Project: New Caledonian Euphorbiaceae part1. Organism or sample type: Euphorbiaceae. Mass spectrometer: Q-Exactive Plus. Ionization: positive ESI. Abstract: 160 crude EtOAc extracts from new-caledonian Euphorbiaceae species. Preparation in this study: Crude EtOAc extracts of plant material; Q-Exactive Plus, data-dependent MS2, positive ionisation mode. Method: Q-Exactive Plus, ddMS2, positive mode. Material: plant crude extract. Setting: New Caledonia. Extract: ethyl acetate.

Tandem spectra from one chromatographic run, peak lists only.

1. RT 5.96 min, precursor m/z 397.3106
  69.0705; 12
  81.0704; 27
  93.0703; 13
  95.0860; 45
  105.0702; 17
  107.0859; 26
  109.1015; 34
  119.0858; 23
  121.1014; 41
  123.1170; 24
  133.1012; 32
  135.1169; 32
  137.1325; 15
  147.1168; 100
  148.1201; 17
  149.1325; 22
  159.1168; 12
  161.1325; 73
  162.1358; 15
  173.1323; 13
  191.1795; 20
  203.1793; 29

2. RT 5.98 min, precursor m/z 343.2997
  81.0704; 70
  93.0703; 23
  95.0859; 100
  105.0703; 17
  107.0859; 44
  109.1015; 70
  119.0859; 25
  121.1014; 50
  123.1170; 49
  133.1013; 25
  135.1169; 46
  137.1326; 52
  147.1168; 31
  149.1325; 34
  159.1169; 18
  161.1324; 29
  163.1480; 30
  173.1323; 21
  175.1482; 23
  189.1639; 26
  203.1793; 19
  325.2889; 31

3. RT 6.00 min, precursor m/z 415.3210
  81.0707; 41
  95.0859; 78
  105.0702; 28
  107.0857; 70
  109.1016; 65
  119.0859; 52
  121.1015; 59
  123.1169; 35
  133.1010; 48
  135.1169; 70
  147.1169; 100
  149.1325; 49
  161.1323; 97
  163.1480; 46
  173.1325; 28
  175.1121; 48
  179.1430; 29
  189.1640; 67
  191.1797; 38
  203.1789; 29
  207.1739; 31
  415.3248; 45

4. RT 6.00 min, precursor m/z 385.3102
  63.9349; 25
  81.0704; 25
  95.0859; 44
  107.0856; 26
  109.1015; 30
  119.0856; 21
  121.1013; 35
  123.1169; 24
  133.1011; 22
  135.1168; 57
  145.1011; 20
  147.1166; 17
  149.1324; 18
  161.1324; 15
  163.1116; 100
  163.1478; 15
  177.1274; 21
  191.1793; 40
  203.1796; 16
  231.1742; 21
  367.2993; 67
  385.3111; 38

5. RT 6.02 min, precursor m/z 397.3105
  81.0705; 31
  93.0704; 16
  95.0859; 51
  105.0703; 19
  107.0858; 26
  109.1015; 42
  119.0858; 30
  121.1014; 45
  123.1171; 24
  133.1014; 38
  135.1169; 35
  137.1327; 18
  147.1169; 96
  149.1323; 22
  159.1172; 15
  161.1325; 100
  163.1478; 17
  173.1325; 18
  187.1479; 15
  189.1638; 15
  191.1794; 29
  203.1794; 24

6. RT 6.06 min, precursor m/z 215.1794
  67.0547; 4
  69.0704; 8
  81.0703; 8
  93.0703; 8
  95.0859; 20
  105.0702; 12
  107.0858; 22
  109.1013; 11
  117.0700; 5
  119.0857; 16
  121.1013; 17
  131.0856; 17
  133.1011; 13
  135.1168; 5
  145.1012; 51
  147.1165; 5
  157.1010; 4
  159.1168; 61
  173.1324; 35
  186.1401; 4
  187.1478; 14
  215.1793; 100

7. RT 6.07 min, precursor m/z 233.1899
  64.0234; 42
  81.0704; 35
  93.0704; 36
  95.0860; 69
  105.0701; 36
  107.0859; 71
  109.1015; 54
  119.0857; 58
  121.1014; 100
  131.0857; 33
  133.1012; 56
  135.1169; 58
  145.1011; 85
  147.1167; 30
  159.1168; 79
  161.1326; 39
  163.1122; 44
  173.1325; 58
  175.1484; 40
  187.1480; 37
  215.1792; 83
  233.1902; 95

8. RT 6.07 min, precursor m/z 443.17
  81.0704; 25
  95.0860; 66
  107.0860; 34
  109.1016; 44
  119.0857; 31
  121.1014; 35
  122.1048; 22
  123.1169; 26
  133.1012; 28
  135.1170; 40
  147.1169; 26
  149.1327; 19
  159.1169; 21
  161.1324; 25
  189.1640; 23
  201.1642; 21
  203.1803; 21
  204.1830; 21
  216.1833; 19
  345.0606; 100
  360.0844; 67
  375.1076; 100

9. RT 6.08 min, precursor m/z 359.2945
  69.0704; 27
  81.0703; 65
  83.0858; 20
  93.0704; 21
  95.0858; 100
  107.0857; 45
  109.1014; 80
  119.0856; 21
  121.1012; 69
  123.1169; 53
  133.1010; 19
  135.1168; 49
  137.1324; 54
  147.1166; 18
  149.1323; 45
  161.1321; 19
  163.1481; 32
  175.1479; 32
  177.1637; 16
  189.1635; 17
  191.1793; 29
  313.2889; 24

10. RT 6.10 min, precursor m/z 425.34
  81.0704; 51
  93.0703; 22
  95.0859; 100
  107.0858; 55
  109.1014; 87
  119.0857; 33
  121.1013; 56
  123.1169; 40
  133.1012; 32
  135.1168; 55
  137.1325; 22
  147.1167; 35
  149.1325; 38
  159.1168; 21
  161.1325; 34
  163.1481; 29
  189.1638; 29
  191.1794; 28
  201.1637; 29
  202.1672; 23
  203.1796; 31
  217.1954; 20

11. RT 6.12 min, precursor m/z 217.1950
  67.0549; 10
  69.0705; 13
  81.0704; 35
  83.0859; 7
  93.0703; 17
  95.0859; 75
  96.0892; 5
  105.0702; 24
  107.0858; 45
  109.1014; 74
  119.0857; 29
  121.1013; 45
  123.1170; 32
  133.1012; 27
  135.1169; 17
  147.1168; 46
  159.1169; 9
  161.1324; 62
  175.1480; 16
  189.1638; 7
  199.1481; 7
  217.1951; 100

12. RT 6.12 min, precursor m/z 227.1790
  55.0549; 4
  69.0703; 2
  83.0858; 8
  95.0855; 1
  105.0697; 2
  109.1011; 1
  133.1006; 1
  143.0855; 3
  145.1010; 2
  157.1009; 60
  158.1052; 5
  159.1169; 2
  171.1165; 14
  172.1197; 1
  185.1322; 7
  199.1479; 2
  227.1790; 100

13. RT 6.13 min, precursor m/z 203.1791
  64.0396; 10
  67.0547; 6
  69.0704; 9
  81.0703; 24
  84.9601; 8
  93.0702; 10
  95.0859; 66
  105.0701; 25
  107.0858; 30
  109.1014; 38
  119.0857; 35
  121.1012; 18
  123.1170; 7
  133.1012; 39
  135.1169; 4
  145.1010; 5
  147.1167; 65
  148.1203; 5
  160.1212; 5
  161.1324; 28
  175.1480; 11
  203.1794; 100

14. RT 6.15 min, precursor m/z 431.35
  81.0704; 32
  95.0859; 60
  107.0858; 45
  109.1014; 46
  119.0859; 38
  121.1014; 46
  123.1170; 26
  133.1013; 74
  135.1169; 48
  145.1013; 27
  147.1169; 100
  149.1326; 31
  159.1167; 30
  161.1325; 49
  163.1478; 26
  173.1326; 41
  175.1482; 48
  187.1482; 54
  189.1638; 63
  203.1796; 64
  207.1744; 47
  215.1793; 32

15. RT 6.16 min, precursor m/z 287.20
  81.0704; 45
  93.0703; 31
  95.0859; 89
  105.0701; 45
  107.0859; 31
  109.1015; 32
  111.0807; 81
  119.0857; 32
  121.1014; 25
  131.0855; 31
  133.1013; 29
  135.1169; 37
  145.1011; 34
  147.1168; 41
  149.1327; 21
  157.1011; 28
  159.1169; 26
  173.1325; 24
  187.1481; 26
  227.1790; 26
  229.1950; 100
  269.2263; 58

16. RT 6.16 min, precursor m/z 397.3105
  81.0703; 23
  93.0702; 13
  95.0860; 38
  98.0967; 20
  105.0703; 18
  107.0859; 27
  109.1014; 30
  119.0857; 41
  121.1012; 28
  123.1168; 16
  133.1011; 32
  135.1168; 45
  147.1167; 53
  149.1326; 21
  159.1167; 14
  161.1325; 28
  163.1479; 22
  175.1117; 75
  175.1477; 14
  187.1481; 15
  189.1637; 100
  207.1743; 87

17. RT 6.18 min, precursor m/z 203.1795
  55.0548; 3
  67.0547; 6
  69.0704; 8
  81.0704; 18
  84.9601; 7
  91.0545; 3
  93.0701; 10
  95.0858; 50
  105.0701; 24
  107.0857; 30
  109.1013; 38
  119.0856; 22
  121.1012; 18
  123.1169; 7
  133.1012; 27
  135.1165; 4
  145.1009; 3
  147.1167; 49
  148.1200; 3
  161.1322; 22
  175.1479; 11
  203.1792; 100

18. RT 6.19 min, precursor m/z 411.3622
  81.0703; 28
  93.0702; 15
  95.0858; 64
  105.0701; 22
  107.0857; 35
  109.1014; 43
  119.0856; 32
  121.1013; 44
  123.1169; 20
  133.1011; 37
  135.1168; 35
  147.1166; 39
  149.1323; 25
  159.1168; 14
  161.1323; 30
  163.1479; 25
  175.1481; 26
  177.1636; 18
  187.1481; 14
  189.1636; 100
  191.1792; 17
  203.1793; 25

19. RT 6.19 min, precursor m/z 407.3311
  69.0704; 31
  81.0703; 57
  93.0702; 36
  95.0858; 97
  107.0857; 73
  109.1013; 100
  119.0856; 55
  121.1012; 64
  123.1169; 35
  133.1011; 74
  135.1168; 58
  145.1010; 39
  147.1166; 47
  149.1324; 41
  159.1167; 46
  161.1324; 36
  173.1323; 39
  175.1479; 41
  187.1482; 42
  189.1639; 34
  201.1635; 46
  215.1794; 33

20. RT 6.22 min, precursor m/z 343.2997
  64.0093; 32
  69.0704; 24
  81.0703; 75
  93.0703; 37
  95.0858; 100
  107.0857; 44
  109.1014; 85
  119.0858; 24
  121.1015; 57
  123.1171; 54
  133.1010; 41
  135.1167; 55
  137.1323; 46
  147.1170; 35
  149.1328; 43
  161.1326; 33
  163.1480; 32
  187.1484; 27
  189.1638; 28
  201.1630; 30
  240.2324; 26
  325.2890; 26

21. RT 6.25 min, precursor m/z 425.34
  81.0703; 56
  93.0703; 26
  95.0858; 100
  107.0857; 58
  109.1014; 86
  119.0856; 40
  121.1013; 57
  123.1170; 40
  133.1011; 35
  135.1166; 52
  137.1323; 41
  147.1166; 42
  149.1325; 35
  159.1164; 25
  161.1322; 37
  163.1481; 27
  173.1323; 24
  175.1478; 30
  187.1478; 23
  189.1634; 30
  201.1632; 27
  203.1796; 30

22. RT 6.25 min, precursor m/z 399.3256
  69.0704; 18
  81.0703; 42
  93.0703; 22
  95.0858; 100
  105.0701; 17
  107.0858; 46
  109.1013; 48
  119.0855; 22
  121.1012; 51
  123.1167; 25
  133.1012; 27
  135.1167; 61
  147.1167; 43
  149.1323; 50
  159.1169; 18
  161.1324; 25
  163.1479; 18
  177.1268; 18
  189.1635; 24
  191.1792; 71
  203.1792; 20
  217.1948; 19

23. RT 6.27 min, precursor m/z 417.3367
  63.9616; 47
  69.0706; 23
  81.0703; 48
  93.0700; 31
  95.0859; 100
  107.0858; 63
  109.1014; 69
  119.0855; 33
  121.1013; 79
  123.1170; 49
  133.1010; 44
  135.1167; 81
  147.1167; 53
  149.1328; 38
  159.1163; 33
  161.1326; 43
  163.1483; 46
  177.1274; 29
  189.1638; 22
  191.1793; 43
  195.1375; 28
  203.1792; 29

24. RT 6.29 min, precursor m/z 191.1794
  55.0549; 10
  57.0704; 4
  67.0548; 5
  69.0705; 32
  81.0704; 15
  83.0859; 15
  93.0702; 29
  95.0859; 77
  97.1016; 14
  105.0699; 6
  107.0858; 44
  109.1014; 43
  121.1013; 85
  123.1169; 7
  133.1015; 11
  135.0805; 5
  135.1168; 70
  145.1010; 6
  147.1169; 6
  149.1325; 20
  163.0273; 6
  191.1794; 100

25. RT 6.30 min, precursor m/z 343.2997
  69.0705; 20
  81.0704; 65
  85.0653; 20
  93.0702; 24
  95.0859; 100
  107.0858; 47
  109.1015; 66
  119.0858; 25
  121.1015; 44
  123.1170; 47
  133.1011; 30
  135.1169; 51
  137.1325; 46
  147.1169; 29
  149.1326; 37
  161.1326; 26
  163.1482; 31
  173.1325; 20
  175.1480; 22
  187.1482; 22
  189.1635; 25
  325.2881; 28

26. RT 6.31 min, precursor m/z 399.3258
  81.0704; 43
  95.0859; 82
  107.0857; 44
  109.1014; 58
  119.0857; 29
  121.1012; 44
  123.1169; 48
  133.1014; 32
  135.1168; 73
  137.1325; 33
  147.1167; 48
  149.1323; 36
  159.1166; 37
  161.1325; 24
  163.1481; 23
  177.1273; 96
  191.1432; 36
  191.1795; 69
  203.1795; 30
  245.1898; 25
  381.3153; 100
  399.3257; 70

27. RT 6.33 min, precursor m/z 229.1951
  81.0704; 21
  88.0761; 3
  91.0546; 3
  93.0703; 16
  95.0859; 19
  105.0702; 22
  107.0859; 10
  109.1014; 6
  119.0857; 10
  121.1013; 9
  131.0855; 5
  133.1012; 18
  135.1168; 20
  145.1013; 7
  147.1168; 13
  149.1324; 8
  159.1167; 8
  161.1324; 3
  173.1324; 23
  187.1481; 10
  201.1637; 8
  229.1951; 100

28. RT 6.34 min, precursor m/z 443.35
  81.0704; 47
  93.0702; 30
  95.0859; 94
  107.0858; 68
  109.1015; 100
  119.0857; 45
  121.1014; 69
  123.1170; 44
  133.1011; 40
  135.1168; 73
  137.1325; 36
  147.1170; 46
  149.1325; 41
  159.1167; 30
  161.1326; 39
  163.1482; 32
  175.1483; 37
  189.1636; 55
  203.1427; 41
  203.1792; 52
  207.1745; 34
  443.3525; 85

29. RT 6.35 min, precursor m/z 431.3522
  55.0549; 3
  69.0705; 5
  81.0704; 7
  83.0860; 2
  93.0704; 3
  95.0859; 9
  107.0858; 3
  109.1014; 6
  119.0858; 2
  121.1015; 4
  123.0805; 3
  123.1172; 3
  135.1171; 4
  147.1169; 3
  149.1326; 3
  151.0754; 100
  152.0787; 6
  165.0910; 3
  177.0911; 23
  191.1066; 47
  192.1101; 2
  205.1223; 20

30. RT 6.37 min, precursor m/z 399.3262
  64.0050; 19
  81.0703; 44
  93.0701; 27
  95.0859; 100
  107.0858; 44
  109.1014; 51
  119.0857; 26
  121.1013; 56
  123.1170; 28
  133.1012; 27
  135.1168; 65
  137.1324; 17
  147.1167; 39
  149.1324; 44
  159.1165; 20
  161.1322; 31
  163.1483; 22
  177.1272; 29
  189.1636; 17
  191.1429; 19
  191.1794; 63
  203.1792; 23

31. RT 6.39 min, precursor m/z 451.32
  83.0496; 27
  95.0860; 36
  107.0859; 38
  109.1014; 27
  119.0856; 38
  121.1014; 35
  133.1013; 48
  145.1012; 29
  147.1167; 31
  159.1168; 100
  161.1326; 30
  171.1167; 31
  173.1324; 69
  175.1121; 27
  175.1477; 27
  187.1480; 53
  197.1324; 38
  201.1637; 27
  211.1479; 29
  215.1432; 64
  433.3103; 58
  451.3224; 75

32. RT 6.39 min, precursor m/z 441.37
  64.0878; 22
  81.0703; 52
  95.0858; 100
  107.0858; 57
  109.1013; 80
  119.0857; 37
  121.1012; 62
  123.1171; 37
  133.1010; 36
  135.1168; 56
  137.1324; 32
  145.1012; 26
  147.1167; 42
  149.1324; 45
  159.1163; 22
  161.1325; 37
  163.1480; 27
  175.1482; 33
  187.1480; 31
  189.1637; 31
  191.1791; 23
  203.1794; 25

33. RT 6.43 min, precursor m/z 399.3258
  81.0704; 56
  93.0703; 26
  95.0859; 100
  107.0858; 48
  109.1014; 57
  119.0857; 25
  121.1013; 51
  123.1169; 38
  133.1012; 29
  135.1169; 53
  137.1325; 57
  147.1167; 32
  149.1326; 42
  159.1167; 19
  161.1323; 30
  163.1483; 22
  173.1323; 21
  175.1482; 24
  177.1271; 19
  189.1636; 20
  191.1794; 42
  203.1791; 23

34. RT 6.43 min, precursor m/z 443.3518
  69.0705; 26
  81.0703; 51
  93.0703; 33
  95.0859; 100
  107.0857; 52
  109.1014; 73
  119.0857; 35
  121.1013; 59
  123.1171; 40
  133.1012; 44
  135.1167; 60
  147.1169; 37
  149.1322; 32
  159.1167; 27
  161.1323; 36
  163.1478; 29
  173.1325; 28
  175.1477; 25
  187.1476; 24
  189.1639; 34
  201.1635; 29
  203.1786; 23

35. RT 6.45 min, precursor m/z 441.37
  64.0845; 26
  81.0703; 47
  93.0702; 24
  95.0859; 100
  107.0858; 55
  109.1014; 81
  119.0856; 40
  121.1013; 64
  123.1170; 37
  133.1013; 35
  135.1169; 55
  137.1324; 28
  147.1168; 34
  149.1322; 34
  159.1168; 28
  161.1324; 35
  163.1481; 29
  173.1326; 25
  175.1481; 31
  187.1482; 24
  189.1639; 36
  191.1792; 25

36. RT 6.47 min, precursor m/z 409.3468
  81.0704; 63
  95.0859; 100
  105.0702; 31
  107.0858; 67
  109.1015; 60
  119.0857; 52
  121.1013; 66
  133.1011; 47
  135.1170; 47
  145.1011; 45
  147.1169; 52
  149.1325; 38
  159.1169; 31
  161.1326; 44
  163.1479; 38
  173.1323; 38
  175.1480; 36
  187.1482; 62
  189.1634; 55
  201.1637; 59
  203.1791; 32
  215.1793; 34

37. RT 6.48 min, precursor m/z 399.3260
  57.0705; 10
  67.0548; 9
  69.0704; 10
  81.0704; 65
  83.0860; 9
  95.0859; 95
  107.0859; 12
  109.1014; 41
  121.1013; 16
  123.1170; 41
  133.1012; 10
  135.1166; 15
  137.1324; 100
  147.1164; 13
  149.1324; 15
  159.1168; 13
  161.1320; 11
  173.1326; 19
  175.1480; 16
  201.1642; 10
  203.1793; 12
  215.1793; 8

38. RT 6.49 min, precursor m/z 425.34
  69.0704; 27
  81.0704; 52
  93.0702; 32
  95.0859; 100
  105.0702; 26
  107.0858; 60
  109.1014; 78
  119.0856; 41
  121.1013; 60
  123.1170; 46
  133.1011; 45
  135.1168; 57
  137.1324; 29
  147.1167; 45
  149.1324; 39
  159.1168; 30
  161.1324; 47
  173.1324; 25
  175.1481; 34
  187.1483; 29
  189.1636; 31
  203.1794; 29

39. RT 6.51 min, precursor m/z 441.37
  81.0704; 47
  95.0859; 100
  107.0858; 65
  109.1014; 76
  119.0856; 36
  121.1013; 65
  123.1168; 40
  133.1012; 39
  135.1168; 61
  145.1012; 25
  147.1167; 38
  149.1325; 43
  159.1168; 29
  161.1324; 41
  163.1481; 35
  173.1321; 26
  175.1482; 37
  189.1638; 38
  191.1794; 49
  201.1637; 33
  203.1795; 29
  215.1796; 28

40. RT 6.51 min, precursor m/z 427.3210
  81.0704; 40
  95.0859; 79
  107.0858; 50
  109.1014; 53
  119.0857; 35
  121.1013; 62
  123.1169; 30
  133.1012; 33
  135.1168; 66
  147.1167; 34
  149.1322; 29
  161.1325; 30
  163.1481; 33
  173.1324; 25
  175.1480; 27
  189.1637; 54
  191.1793; 100
  201.1274; 25
  201.1636; 28
  203.1793; 31
  205.1223; 34
  219.1380; 27

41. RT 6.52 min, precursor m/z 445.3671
  81.0704; 54
  85.0654; 59
  93.0704; 38
  95.0859; 100
  107.0860; 52
  109.1015; 73
  119.0859; 48
  121.1014; 70
  123.1171; 56
  133.1013; 82
  135.1166; 70
  147.1168; 64
  149.1329; 45
  151.0756; 54
  161.1328; 70
  163.1482; 44
  165.0912; 70
  175.1482; 57
  187.1483; 45
  189.1637; 91
  203.1804; 62
  207.1745; 63

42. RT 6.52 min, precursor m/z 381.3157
  81.0704; 46
  93.0704; 27
  95.0859; 67
  105.0701; 23
  107.0858; 53
  109.1015; 40
  119.0856; 28
  121.1014; 60
  123.1169; 27
  133.1013; 27
  135.1169; 35
  145.1013; 22
  147.1168; 36
  149.1325; 100
  159.1168; 29
  161.1324; 65
  163.1481; 53
  173.1324; 24
  175.1481; 32
  201.1636; 21
  231.2107; 18
  381.3152; 30

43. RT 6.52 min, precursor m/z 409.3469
  67.0548; 13
  69.0705; 12
  81.0704; 65
  93.0703; 20
  95.0859; 52
  105.0703; 12
  107.0859; 32
  109.1014; 50
  119.0858; 15
  121.1014; 41
  123.1170; 100
  133.1011; 18
  135.1169; 35
  145.1013; 14
  147.1170; 19
  149.1326; 14
  159.1168; 16
  161.1326; 19
  175.1479; 12
  187.1480; 17
  189.1640; 13
  201.1638; 17

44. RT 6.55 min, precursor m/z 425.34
  64.0635; 21
  67.0549; 20
  81.0704; 47
  93.0702; 20
  95.0860; 70
  107.0858; 36
  109.1015; 100
  119.0858; 30
  121.1014; 43
  123.1171; 33
  133.1014; 28
  135.1169; 46
  147.1169; 29
  149.1324; 27
  161.1328; 27
  163.1484; 20
  175.1481; 20
  189.1638; 23
  191.1796; 26
  203.1431; 100
  203.1791; 22
  425.3408; 30

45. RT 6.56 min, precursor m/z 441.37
  64.0841; 31
  81.0703; 53
  93.0702; 26
  95.0859; 100
  107.0857; 57
  109.1014; 78
  119.0857; 41
  121.1012; 63
  123.1168; 39
  133.1010; 35
  135.1166; 57
  147.1167; 42
  149.1324; 37
  159.1166; 28
  161.1323; 38
  163.1479; 34
  173.1322; 26
  175.1480; 34
  189.1636; 34
  191.1793; 41
  201.1639; 29
  203.1795; 35

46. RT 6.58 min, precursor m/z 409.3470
  81.0703; 73
  85.0652; 40
  93.0702; 31
  95.0858; 100
  105.0702; 29
  107.0857; 57
  109.1013; 86
  119.0855; 43
  121.1012; 70
  123.1169; 78
  133.1011; 45
  135.1166; 65
  145.1013; 40
  147.1165; 48
  149.1323; 42
  159.1167; 37
  161.1323; 55
  187.1479; 60
  189.1636; 38
  191.1791; 35
  201.1636; 48
  203.1792; 33

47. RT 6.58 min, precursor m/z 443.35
  69.0705; 25
  81.0703; 55
  93.0701; 26
  95.0858; 100
  96.0893; 33
  107.0858; 54
  109.1013; 75
  119.0853; 35
  121.1012; 64
  123.1167; 42
  133.1010; 29
  135.1169; 53
  137.1325; 24
  147.1166; 44
  149.1323; 35
  159.1164; 29
  161.1322; 43
  163.1474; 26
  175.1480; 31
  189.1643; 27
  191.1794; 40
  203.1793; 29

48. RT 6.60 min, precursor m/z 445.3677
  81.0704; 25
  95.0859; 53
  107.0858; 34
  109.1015; 37
  119.0858; 35
  121.1013; 40
  123.1170; 31
  133.1012; 62
  135.1169; 50
  145.1011; 23
  147.1168; 100
  149.1322; 23
  159.1167; 23
  161.1324; 38
  163.1479; 32
  175.1481; 26
  187.1481; 30
  189.1637; 73
  201.1638; 44
  203.1794; 60
  207.1745; 41
  215.1790; 26

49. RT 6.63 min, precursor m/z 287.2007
  81.0704; 23
  93.0703; 59
  95.0859; 28
  105.0702; 81
  107.0858; 33
  119.0856; 38
  121.1015; 38
  131.0856; 32
  145.1011; 36
  149.1326; 30
  151.0754; 100
  157.1012; 32
  159.1167; 43
  183.1168; 33
  187.1481; 43
  197.1326; 36
  215.1431; 47
  223.1479; 24
  241.1587; 40
  259.1692; 70
  269.1906; 23
  287.2008; 76

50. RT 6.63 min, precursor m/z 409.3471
  69.0705; 30
  81.0704; 52
  95.0860; 100
  107.0859; 62
  109.1015; 65
  119.0856; 44
  121.1015; 58
  123.1170; 30
  133.1013; 32
  135.1168; 47
  147.1169; 38
  149.1326; 35
  159.1169; 33
  161.1326; 39
  163.1482; 35
  173.1327; 29
  175.1481; 27
  187.1484; 44
  189.1640; 41
  201.1641; 36
  203.1801; 31
  215.1792; 27

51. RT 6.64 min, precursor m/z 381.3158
  81.0704; 51
  93.0703; 32
  95.0859; 82
  105.0702; 67
  107.0858; 66
  109.1014; 50
  119.0857; 63
  121.1013; 53
  133.1012; 45
  135.1170; 49
  145.1012; 32
  147.1168; 48
  149.1327; 38
  159.1166; 100
  161.1325; 73
  163.1480; 44
  173.1325; 42
  175.1479; 29
  187.1476; 30
  189.1636; 59
  201.1639; 32
  381.3160; 27

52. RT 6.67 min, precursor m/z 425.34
  69.0705; 26
  81.0703; 58
  89.0601; 23
  93.0703; 22
  95.0858; 100
  107.0857; 45
  109.1014; 84
  119.0856; 31
  121.1012; 42
  123.1169; 36
  133.1012; 32
  135.1167; 40
  137.1323; 49
  147.1168; 28
  149.1326; 34
  159.1166; 31
  161.1322; 28
  173.1327; 20
  175.1481; 23
  189.1641; 21
  201.1633; 25
  203.1800; 20

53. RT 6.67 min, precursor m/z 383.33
  69.0704; 11
  81.0703; 34
  93.0702; 19
  95.0859; 50
  105.0701; 82
  107.0856; 31
  109.1014; 36
  119.0856; 55
  121.1013; 30
  123.1171; 13
  133.1008; 21
  135.1168; 29
  145.1012; 12
  147.1167; 25
  149.1324; 22
  159.1168; 15
  161.1323; 100
  163.1481; 20
  175.1479; 25
  187.1477; 12
  189.1637; 12
  191.1794; 17

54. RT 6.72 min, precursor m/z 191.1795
  55.0549; 7
  67.0547; 3
  69.0705; 22
  81.0704; 10
  83.0861; 12
  93.0703; 18
  95.0859; 61
  96.0893; 3
  97.1015; 8
  105.0701; 4
  107.0859; 34
  109.1015; 30
  121.1014; 67
  122.1047; 4
  123.1170; 6
  133.1012; 5
  135.0813; 4
  135.1168; 53
  145.1013; 3
  149.1324; 15
  173.0965; 3
  191.1795; 100

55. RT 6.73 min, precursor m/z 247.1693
  55.0549; 8
  81.0703; 9
  93.0703; 12
  95.0859; 21
  105.0701; 13
  107.0858; 23
  109.1013; 12
  119.0857; 30
  121.1011; 13
  131.0855; 12
  133.1012; 48
  145.1011; 30
  147.1168; 13
  159.1168; 34
  161.1324; 9
  163.0752; 8
  173.1325; 21
  177.0908; 30
  201.1637; 100
  202.1668; 9
  229.1946; 11
  247.1690; 10

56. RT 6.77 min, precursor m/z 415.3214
  81.0704; 10
  93.0703; 6
  95.0859; 18
  107.0859; 12
  109.1015; 13
  119.0856; 9
  121.1014; 11
  123.1169; 8
  133.1013; 8
  135.1169; 12
  137.1324; 6
  145.1011; 7
  147.1169; 9
  149.1326; 8
  159.1168; 13
  165.0546; 100
  166.0580; 6
  177.1274; 11
  189.1636; 9
  191.1793; 10
  379.2988; 7
  397.3094; 12

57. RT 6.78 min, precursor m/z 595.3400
  63.9225; 4
  63.9263; 2
  116.9719; 3
  255.0521; 3
  303.0882; 3
  309.0999; 2
  480.2165; 23
  481.2170; 3
  494.2325; 5
  495.2400; 33
  496.2474; 22
  497.2512; 4
  511.2716; 74
  512.2742; 10
  513.2528; 7
  513.2796; 6
  529.2826; 100
  530.2861; 15
  531.2980; 45
  532.3028; 8
  571.3291; 6
  572.3341; 3

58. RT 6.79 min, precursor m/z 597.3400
  118.9676; 2
  467.2691; 2
  480.2173; 2
  481.2208; 10
  482.2142; 22
  483.2160; 2
  495.2368; 7
  496.2431; 23
  497.2397; 38
  498.2456; 20
  499.2506; 2
  511.2703; 6
  512.2764; 39
  513.2692; 83
  514.2701; 16
  515.2532; 8
  529.2842; 7
  530.2872; 48
  531.2805; 100
  532.2986; 30
  533.2961; 48
  534.2967; 5

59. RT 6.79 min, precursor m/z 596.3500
  116.9726; 3
  255.0526; 3
  303.0892; 3
  480.2178; 31
  481.2206; 14
  482.2155; 8
  494.2322; 8
  495.2419; 41
  496.2473; 41
  497.2459; 17
  498.2485; 5
  511.2734; 80
  512.2768; 41
  513.2673; 33
  514.2575; 4
  514.2845; 3
  515.2712; 4
  529.2841; 100
  530.2874; 57
  531.2939; 67
  532.3029; 25
  533.2958; 13

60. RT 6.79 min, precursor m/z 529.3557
  64.0968; 51
  81.0704; 6
  93.0703; 5
  106.0397; 4
  133.1019; 4
  159.0786; 8
  177.0904; 12
  203.1064; 4
  217.1205; 17
  229.1202; 100
  231.1367; 5
  261.1468; 14
  297.1837; 23
  311.1981; 8
  313.1783; 5
  329.2091; 22
  395.2547; 8
  397.2346; 11
  465.2971; 15
  479.3136; 5
  497.3267; 12
  529.3495; 7
